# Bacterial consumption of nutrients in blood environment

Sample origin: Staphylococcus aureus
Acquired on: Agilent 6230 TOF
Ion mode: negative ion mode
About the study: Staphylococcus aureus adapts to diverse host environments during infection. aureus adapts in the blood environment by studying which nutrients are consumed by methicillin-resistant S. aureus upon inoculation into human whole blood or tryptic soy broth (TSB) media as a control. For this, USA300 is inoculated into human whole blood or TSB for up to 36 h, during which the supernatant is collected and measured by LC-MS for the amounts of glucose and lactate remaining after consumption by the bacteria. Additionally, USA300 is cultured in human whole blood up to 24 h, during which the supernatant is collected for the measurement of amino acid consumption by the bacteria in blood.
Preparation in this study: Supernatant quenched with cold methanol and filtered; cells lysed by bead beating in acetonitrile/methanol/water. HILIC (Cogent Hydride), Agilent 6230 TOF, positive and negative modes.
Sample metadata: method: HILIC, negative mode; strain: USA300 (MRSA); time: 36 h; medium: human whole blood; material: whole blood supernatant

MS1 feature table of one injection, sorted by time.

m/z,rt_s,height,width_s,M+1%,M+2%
573.192,152,1.6e4,16,-,-
318.889,152,1.5e4,26,-,-
547.128,152,1.4e4,23,44,-
421.141,152,1.2e4,34,-,-
553.097,152,1.0e4,20,-,-
753.235,152,9.5e3,18,-,-
533.212,152,9.3e3,26,-,-
316.901,152,8.7e3,40,-,-
579.133,152,8.6e3,21,-,-
581.114,152,8.5e3,20,-,-
432.857,152,8.5e3,19,-,-
671.044,152,8.1e3,7,-,-
296.031,152,7.8e3,9,-,-
513.153,152,7.3e3,11,-,-
529.122,152,7.3e3,20,-,-
1110.117,152,7.1e3,4,-,-
328.182,152,6.9e3,14,-,-
438.981,152,6.8e3,13,-,-
208.020,152,6.7e3,8,-,-
772.504,153,3.2e4,24,-,-
304.990,153,2.9e4,24,-,-
467.153,153,2.4e4,38,-,-
515.163,153,2.3e4,28,-,-
366.963,153,2.3e4,36,-,-
549.113,153,2.2e4,21,45,-
152.993,153,2.2e4,31,-,-
472.136,153,2.0e4,23,-,-
111.006,153,1.9e4,60,-,-
635.167,153,1.9e4,16,-,-
1025.668,153,1.7e4,30,-,-
289.003,153,1.7e4,23,-,-
563.131,153,1.7e4,20,-,-
407.135,153,1.5e4,31,-,-
451.176,153,1.5e4,15,-,-
412.146,153,1.5e4,26,-,-
507.120,153,1.5e4,14,-,-
426.164,153,1.4e4,50,-,-
567.108,153,1.3e4,22,-,-
341.007,153,1.2e4,52,-,-
733.144,153,1.1e4,14,-,-
549.237,153,1.1e4,23,-,-
220.951,153,1.1e4,11,-,-
581.123,153,1.0e4,22,-,-
643.101,153,9.7e3,22,-,-
445.068,153,9.1e3,53,-,-
569.102,153,8.5e3,15,-,-
849.370,153,8.3e3,8,-,-
334.070,153,7.7e3,43,-,-
543.143,153,7.4e3,7,-,-
1027.674,153,7.2e3,18,-,-
79.957,153,6.6e3,7,-,-
574.251,154,2.4e4,9,-,-
488.134,154,2.1e4,59,-,-
222.963,154,1.6e4,30,-,-
533.113,154,1.4e4,24,-,-
414.875,154,9.9e3,17,-,-
997.641,154,8.6e3,28,-,-
251.057,154,8.4e3,21,-,-
198.022,154,7.9e3,13,-,-
435.165,154,7.6e3,30,-,-
524.294,154,7.4e3,10,-,-
537.218,154,7.4e3,16,-,-
577.145,154,6.6e3,14,-,-
440.179,154,6.5e3,10,-,-
735.335,155,3.1e4,20,46,-
544.263,155,2.0e4,15,44,-
642.251,155,1.4e4,13,40,-
763.368,155,9.4e3,20,-,-
166.992,155,8.0e3,22,-,-
235.993,155,7.8e3,15,-,-
534.246,155,7.4e3,5,-,-
569.096,155,6.9e3,11,-,-
352.049,155,6.5e3,7,-,-
416.861,155,6.4e3,15,91,-
550.253,156,4.0e4,12,35,-
721.320,156,2.8e4,20,42,-
397.129,156,2.7e4,44,-,-
749.351,156,2.3e4,19,-,-
452.276,156,2.0e4,11,-,-
610.799,156,1.6e4,16,-,-
451.168,156,1.4e4,9,-,-
746.208,156,1.2e4,10,-,-
866.166,156,9.5e3,9,-,-
296.024,156,8.9e3,8,-,-
648.234,156,8.7e3,10,-,-
459.116,156,8.0e3,20,-,-
514.827,156,7.9e3,8,-,-
561.152,156,7.9e3,10,-,-
116.955,156,7.6e3,7,-,-
768.190,156,6.7e3,7,-,-
512.824,157,3.0e4,19,-,-
632.802,157,8.7e3,27,-,-
622.267,157,7.1e3,7,-,-
1155.359,157,6.5e3,17,-,-
620.259,158,1.5e4,16,-,-
707.306,158,1.4e4,19,46,-
264.951,158,1.4e4,8,-,-
729.871,158,7.4e3,12,-,-
248.033,158,6.6e3,13,-,-
750.356,159,1.1e4,17,55,-
619.826,159,9.1e3,26,-,-
215.024,159,8.6e3,6,-,-
468.161,159,7.0e3,4,-,-
439.172,160,2.6e4,27,-,-
511.940,160,1.5e4,15,-,-
381.111,160,1.1e4,33,-,-
326.998,160,9.0e3,20,-,-
413.962,160,8.8e3,17,-,-
529.116,160,8.3e3,17,-,-
296.014,160,8.3e3,9,-,-
631.894,160,8.1e3,16,-,-
302.012,161,2.6e4,51,-,-
136.861,161,1.3e4,12,-,-
679.807,161,1.3e4,31,-,-
627.086,161,9.8e3,43,-,-
668.814,161,8.6e3,21,-,-
463.230,161,7.8e3,7,-,-
1065.928,162,9.6e3,103,-,-
641.100,162,7.3e3,33,-,-
728.793,163,3.9e4,31,-,-
848.751,163,2.3e4,35,-,-
946.730,163,9.7e3,24,-,-
145.922,163,7.8e3,63,-,-
493.181,164,1.7e4,9,-,-
788.772,164,8.8e3,22,-,-
414.881,165,8.1e3,20,-,-
379.086,165,6.5e3,13,-,-
516.202,166,1.3e4,32,-,-
264.957,166,1.2e4,4,-,-
220.949,166,9.3e3,22,-,-
323.017,166,8.7e3,11,-,-
215.026,166,7.7e3,6,-,-
750.775,167,3.8e4,44,-,-
187.026,167,1.1e4,4,-,-
870.735,167,1.1e4,36,-,-
968.711,167,8.9e3,27,-,-
581.831,167,7.3e3,25,-,-
479.188,167,6.9e3,5,-,-
439.085,168,2.0e4,15,-,-
377.083,168,1.3e4,15,-,-
530.222,168,1.1e4,21,-,-
739.786,168,9.8e3,28,-,-
252.995,168,9.5e3,4,-,-
657.023,168,7.5e3,16,-,-
254.047,168,7.4e3,12,-,-
213.924,168,7.0e3,7,-,-
336.887,169,3.2e4,60,-,-
266.972,169,2.9e4,10,-,-
136.886,169,1.5e4,20,-,-
690.797,169,9.4e3,28,-,-
198.025,169,9.1e3,12,-,-
235.991,169,8.4e3,25,-,-
135.025,170,3.6e4,19,-,-
537.068,170,1.9e4,13,-,-
352.964,170,1.3e4,16,-,-
641.809,170,7.0e3,25,-,-
156.928,170,6.5e3,8,-,-
264.952,171,1.3e4,8,-,-
294.991,171,8.2e3,14,-,-
177.037,171,7.3e3,12,-,-
272.922,172,1.5e4,11,-,-
447.203,172,9.7e3,12,-,-
181.031,173,1.3e4,9,-,-
174.003,173,6.4e3,25,-,-
482.145,174,1.4e4,13,-,-
917.049,174,9.8e3,16,-,-
130.992,174,6.9e3,8,-,-
237.978,175,4.0e4,11,-,-
819.072,175,3.9e4,15,24,-
400.910,175,8.0e3,5,-,-
310.999,175,7.7e3,22,-,-
333.052,175,6.5e3,18,-,-
158.986,176,2.0e4,111,-,-
541.146,176,1.5e4,11,-,-
307.011,176,1.3e4,23,-,-
238.926,176,1.2e4,21,-,-
1058.986,176,8.7e3,19,-,-
652.798,177,4.0e4,42,-,-
721.096,177,2.3e4,16,23,-
939.031,177,2.0e4,15,25,-
841.054,177,1.4e4,14,-,-
507.225,177,1.0e4,17,-,-
219.051,177,8.8e3,16,-,-
961.013,177,8.4e3,15,-,-
418.078,177,7.9e3,10,-,-
539.139,178,3.5e4,17,25,-
549.166,178,2.1e4,13,40,-
212.018,178,1.8e4,31,-,-
659.096,178,9.3e3,16,-,-
543.147,178,7.9e3,11,-,-
479.194,178,6.9e3,6,-,-
160.968,179,2.4e4,97,-,-
217.042,179,1.1e4,13,-,-
1038.005,179,1.0e4,51,-,-
213.930,179,9.6e3,14,-,-
431.126,179,7.4e3,14,-,-
815.340,179,6.8e3,14,-,-
316.897,179,6.6e3,15,-,-
490.132,179,6.6e3,7,-,-
829.355,179,6.5e3,13,-,-
554.821,180,3.0e4,32,-,-
240.934,180,8.9e3,20,-,-
477.224,180,6.6e3,4,-,-
272.917,181,2.3e4,46,-,-
160.971,181,2.2e4,24,-,-
456.845,181,1.7e4,70,-,-
390.880,181,1.7e4,5,-,-
772.757,181,1.5e4,33,-,-
502.151,181,1.4e4,32,-,-
493.224,181,1.0e4,10,-,-
696.763,181,9.7e3,23,-,-
137.967,181,8.9e3,112,-,-
529.110,181,8.3e3,43,-,-
407.138,181,8.2e3,13,-,-
516.177,181,7.0e3,11,-,-
318.895,181,6.5e3,20,-,-
254.915,182,2.4e4,94,-,-
559.183,182,8.6e3,33,-,-
295.131,182,6.9e3,30,-,-
674.780,183,2.0e4,28,-,-
576.803,184,1.7e4,24,-,-
222.961,184,1.4e4,21,-,-
1026.672,184,1.3e4,52,-,-
794.740,184,9.1e3,26,-,-
236.922,184,8.6e3,29,-,-
573.198,184,8.1e3,27,-,-
139.008,184,6.7e3,21,-,-
998.642,184,6.4e3,47,-,-
1039.685,184,6.4e3,41,-,-
223.950,185,1.7e4,24,-,-
451.186,185,9.7e3,27,-,-
180.838,185,9.3e3,152,-,-
156.924,185,8.4e3,41,-,-
1038.014,185,7.9e3,8,-,-
517.189,185,7.6e3,12,-,-
545.141,185,6.6e3,7,-,-
469.142,186,2.7e4,82,-,-
208.948,186,1.1e4,6,-,-
197.935,186,9.0e3,14,-,-
187.003,186,7.7e3,5,-,-
431.208,186,7.4e3,53,-,-
173.998,186,6.6e3,14,-,-
253.008,187,1.2e4,9,-,-
235.986,187,9.0e3,13,-,-
474.119,187,7.7e3,37,-,-
166.998,187,6.8e3,11,-,-
504.142,187,6.6e3,7,-,-
309.160,188,8.5e3,30,-,-
283.132,188,6.8e3,7,-,-
283.961,188,6.7e3,7,-,-
557.311,188,6.6e3,6,-,-
277.030,188,6.5e3,10,-,-
153.867,189,3.5e4,50,-,-
136.885,189,1.4e4,77,-,-
270.927,189,1.1e4,18,-,-
220.956,189,1.0e4,12,-,-
117.018,189,7.9e3,118,-,-
252.023,189,7.7e3,19,-,-
1092.055,189,7.0e3,60,-,-
222.967,190,1.2e4,8,-,-
484.160,190,8.6e3,66,-,-
755.841,190,7.7e3,13,-,-
177.036,190,7.4e3,14,-,-
341.011,190,6.7e3,8,-,-
417.937,191,2.3e4,13,-,-
439.919,191,2.1e4,15,-,-
657.856,191,1.9e4,16,-,-
581.859,191,1.5e4,18,-,-
984.995,191,1.5e4,145,-,-
679.836,191,1.3e4,18,-,-
777.816,191,1.0e4,17,-,-
799.796,191,8.0e3,16,-,-
290.909,191,7.8e3,18,-,-
505.223,191,7.6e3,7,-,-
284.040,191,7.4e3,26,-,-
363.117,191,6.7e3,15,-,-
635.876,191,6.5e3,8,-,-
236.088,191,6.5e3,44,-,-
173.008,192,2.0e4,53,-,-
559.877,192,1.9e4,16,-,-
537.896,192,1.9e4,16,-,-
319.956,192,1.1e4,4,-,-
564.934,192,9.7e3,10,-,-
701.818,192,9.6e3,20,-,-
706.874,192,7.1e3,10,-,-
243.966,193,2.2e4,16,-,-
461.901,193,1.8e4,17,-,-
444.975,193,1.5e4,12,-,-
232.940,193,1.2e4,102,-,-
204.982,193,1.1e4,9,-,-
363.926,193,1.1e4,17,-,-
662.911,193,1.1e4,10,-,-
126.003,193,9.5e3,13,-,-
684.893,193,9.5e3,11,-,-
243.026,193,8.3e3,35,-,-
466.960,193,8.2e3,10,-,-
223.032,193,7.7e3,31,-,-
422.167,193,6.5e3,7,-,-
436.182,194,1.3e4,14,-,-
176.842,194,1.2e4,114,-,-
271.009,194,1.0e4,9,-,-
470.139,194,9.3e3,37,-,-
368.982,194,7.5e3,7,-,-
1053.869,194,6.9e3,89,-,-
199.005,194,6.6e3,11,-,-
155.864,195,2.7e4,52,-,-
341.943,195,2.6e4,16,-,-
209.019,195,2.4e4,7,-,-
176.040,195,1.3e4,89,-,-
450.197,195,1.2e4,15,-,-
183.922,195,1.1e4,16,-,-
187.006,195,1.1e4,17,-,-
586.916,195,9.9e3,10,-,-
445.067,195,9.6e3,62,-,-
608.895,195,7.1e3,9,-,-
488.942,195,7.1e3,9,-,-
181.964,196,9.6e3,10,-,-
603.840,196,8.5e3,20,-,-
483.882,197,1.0e4,19,-,-
497.174,197,8.2e3,18,-,-
353.209,197,7.8e3,77,-,-
195.041,198,1.8e4,44,-,-
183.023,198,8.5e3,5,-,-
163.020,198,7.5e3,8,-,-
668.111,199,2.6e4,26,-,-
445.070,199,9.2e3,22,-,-
177.039,199,8.1e3,37,-,-
267.047,199,6.5e3,9,-,-
107.991,200,2.2e4,110,-,-
1037.993,200,1.0e4,10,-,-
200.005,200,7.1e3,8,-,-
518.224,201,3.3e4,12,38,-
571.138,201,2.8e4,31,-,-
490.193,201,1.8e4,12,-,-
225.019,201,1.5e4,17,-,-
532.242,201,1.4e4,15,45,-
249.968,201,1.3e4,22,-,-
222.961,201,1.1e4,4,-,-
201.039,201,9.1e3,14,-,-
194.030,201,8.5e3,39,-,-
230.007,202,3.2e4,14,-,-
116.958,202,1.2e4,75,-,-
418.076,202,1.1e4,46,-,-
886.048,202,9.5e3,28,-,-
239.039,202,7.8e3,16,-,-
164.006,202,7.3e3,46,-,-
259.995,202,6.5e3,11,-,-
144.032,203,1.8e4,102,-,-
908.029,203,9.1e3,32,-,-
231.934,204,3.9e4,67,-,-
171.056,204,2.4e4,89,-,-
788.070,204,1.4e4,28,33,-
311.998,204,9.6e3,7,-,-
810.052,204,9.5e3,29,-,-
544.967,204,9.2e3,160,-,-
628.094,204,8.5e3,42,-,-
669.115,204,7.3e3,33,-,-
1006.004,204,6.8e3,23,-,-
361.125,204,6.7e3,40,-,-
930.010,204,6.5e3,31,-,-
209.028,205,2.4e4,29,-,-
62.987,205,1.9e4,109,-,-
690.093,205,1.6e4,28,-,-
161.002,205,1.2e4,18,-,-
190.032,205,1.0e4,78,-,-
302.016,205,1.0e4,26,-,-
572.141,205,8.8e3,27,-,-
464.312,205,8.0e3,15,-,-
301.069,205,6.5e3,22,-,-
63.992,206,2.7e4,115,-,-
317.029,206,1.6e4,59,-,-
111.002,206,1.2e4,16,-,-
309.144,206,7.8e3,10,-,-
248.040,206,7.6e3,37,-,-
562.290,206,6.9e3,13,-,-
148.027,206,6.6e3,58,-,-
299.935,206,6.5e3,13,-,-
252.908,207,1.9e4,94,-,-
136.861,207,1.8e4,77,-,-
291.997,207,1.0e4,7,-,-
219.052,207,9.6e3,68,-,-
319.921,207,9.6e3,5,-,-
194.033,207,8.2e3,6,-,-
72.993,207,7.8e3,89,-,-
218.970,207,7.2e3,6,-,-
173.045,208,1.3e4,31,-,-
1021.700,208,1.1e4,9,-,-
201.044,208,1.1e4,18,-,-
396.143,208,9.5e3,53,-,-
236.925,208,7.3e3,10,-,-
750.777,208,7.0e3,16,-,-
395.035,208,6.9e3,7,-,-
187.009,208,6.8e3,7,-,-
284.044,208,6.6e3,11,-,-
794.739,208,6.5e3,25,-,-
266.976,209,1.6e4,20,-,-
200.096,209,1.5e4,90,-,-
157.009,209,1.4e4,112,-,-
302.012,209,1.2e4,8,-,-
254.975,209,1.1e4,13,-,-
